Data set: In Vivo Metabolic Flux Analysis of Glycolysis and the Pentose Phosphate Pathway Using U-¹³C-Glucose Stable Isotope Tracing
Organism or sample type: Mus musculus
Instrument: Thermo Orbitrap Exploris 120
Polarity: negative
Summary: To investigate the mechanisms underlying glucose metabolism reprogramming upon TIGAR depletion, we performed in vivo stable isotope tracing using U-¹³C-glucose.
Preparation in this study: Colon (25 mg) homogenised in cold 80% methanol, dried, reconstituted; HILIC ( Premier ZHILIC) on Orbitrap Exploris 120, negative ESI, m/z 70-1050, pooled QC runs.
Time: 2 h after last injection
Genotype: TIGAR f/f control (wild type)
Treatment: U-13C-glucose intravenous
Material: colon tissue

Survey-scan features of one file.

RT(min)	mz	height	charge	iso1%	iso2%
6.65	582.0371	1.9e6	1	56	-
6.65	581.0337	1.5e6	-	-	-
6.65	584.0438	9.1e5	-	-	-
6.65	192.9114	6.0e5	-	-	-
6.66	199.8510	1.3e6	-	-	-
6.67	141.0169	3.3e5	-	-	-
6.68	114.9341	6.2e5	-	-	-
6.69	89.0244	7.9e5	-	-	-
6.69	117.9287	1.6e6	-	-	-
6.69	114.9341	6.7e5	-	-	-
6.69	135.8948	4.1e5	-	-	-
6.69	192.9114	5.3e5	-	-	-
6.69	216.8579	4.4e5	1	8	-
6.70	117.9287	1.6e6	-	-	-
6.71	114.9341	7.4e5	-	-	-
6.72	176.8953	5.0e5	-	-	-
6.72	118.9269	4.3e5	-	-	-
6.72	192.9114	5.6e5	-	-	-
6.72	239.8714	2.4e5	-	-	-
6.74	136.8917	1.1e6	-	-	-
6.74	201.0255	9.6e5	-	-	-
6.74	117.9287	1.7e6	-	-	-
6.75	89.0244	7.8e5	-	-	-
6.75	118.9269	4.7e5	-	-	-
6.76	168.9893	6.2e5	-	-	-
6.76	88.0404	2.4e5	-	-	-
6.77	112.0516	9.0e5	-	-	-
6.78	141.0169	4.9e5	-	-	-
6.78	135.8948	4.6e5	-	-	-
6.79	114.9341	8.0e5	-	-	-
6.79	117.9287	1.8e6	-	-	-
6.79	99.9257	4.4e5	-	-	-
6.80	114.9493	4.0e5	-	-	-
6.80	168.9893	6.1e5	1	4	-
6.80	176.8952	5.0e5	-	-	-
6.80	118.9269	4.5e5	-	-	-
6.81	136.8917	1.1e6	-	-	-
6.83	411.9355	2.6e5	-	-	-
6.83	136.8917	1.2e6	-	-	-
6.83	191.9838	8.1e5	-	-	-
6.84	190.9860	3.3e5	-	-	-
6.85	236.9712	1.9e6	-	-	-
6.86	159.9392	3.3e5	-	-	-
6.86	114.9341	7.8e5	-	-	-
6.87	136.8917	1.1e6	-	-	-
6.88	112.0517	9.1e5	-	-	-
6.88	134.0472	3.8e5	-	-	-
6.88	201.0255	8.4e5	-	-	-
6.89	192.9114	5.4e5	-	-	-
6.89	370.9227	4.1e5	-	-	-
6.90	168.9893	6.3e5	-	-	-
6.90	117.9287	1.7e6	-	-	-
6.90	136.8917	1.1e6	-	-	-
6.90	114.9341	8.3e5	-	-	-
6.90	141.0169	4.9e5	-	-	-
6.91	201.0255	8.5e5	-	-	-
6.91	176.8952	4.8e5	-	-	-
6.91	118.9269	4.4e5	-	-	-
6.92	112.0516	8.9e5	-	-	-
6.92	135.8948	4.2e5	-	-	-
6.93	236.9768	4.5e5	-	-	-
6.93	134.0472	3.5e5	-	-	-
6.94	173.1044	3.8e5	1	14	-
6.95	89.0244	6.4e5	-	-	-
6.95	218.9583	2.6e5	-	-	-
6.96	216.8582	3.2e5	-	-	-
6.96	112.0517	9.1e5	-	-	-
6.97	89.0244	7.1e5	-	-	-
6.98	134.0472	3.7e5	1	11	-
6.98	141.0169	5.3e5	-	-	-
6.99	199.8510	1.1e6	-	-	-
7.00	168.9893	6.1e5	-	-	-
7.01	89.0244	7.3e5	-	-	-
7.03	199.8510	1.1e6	-	-	-
7.03	201.0255	8.6e5	-	-	-
7.03	159.9392	2.8e5	-	-	-
7.04	78.9590	3.1e5	-	-	-
7.06	481.9772	3.8e5	-	-	-
7.06	538.8948	2.5e5	1	15	-
7.06	201.0255	9.3e5	-	-	-
7.08	168.9893	6.5e5	-	-	-
7.08	118.9269	4.4e5	-	-	-
7.09	136.8917	1.0e6	-	-	-
7.09	114.9341	7.7e5	-	-	-
7.09	135.8948	4.0e5	-	-	-
7.10	117.9287	1.7e6	-	-	-
7.10	192.9114	4.3e5	-	-	-
7.11	99.9257	4.2e5	-	-	-
7.11	200.8512	2.6e5	-	-	-
7.11	190.9860	3.0e5	-	-	-
7.12	136.8917	1.0e6	-	-	-
7.12	234.8722	4.2e5	-	-	-
7.13	89.0244	7.1e5	-	-	-
7.13	118.9269	4.4e5	-	-	-
7.13	239.8714	2.6e5	-	-	-
7.14	136.8917	9.7e5	-	-	-
7.14	342.7982	2.5e5	-	-	-
7.14	168.9893	6.4e5	-	-	-
7.14	162.8934	2.5e5	-	-	-
7.15	199.8510	9.7e5	-	-	-
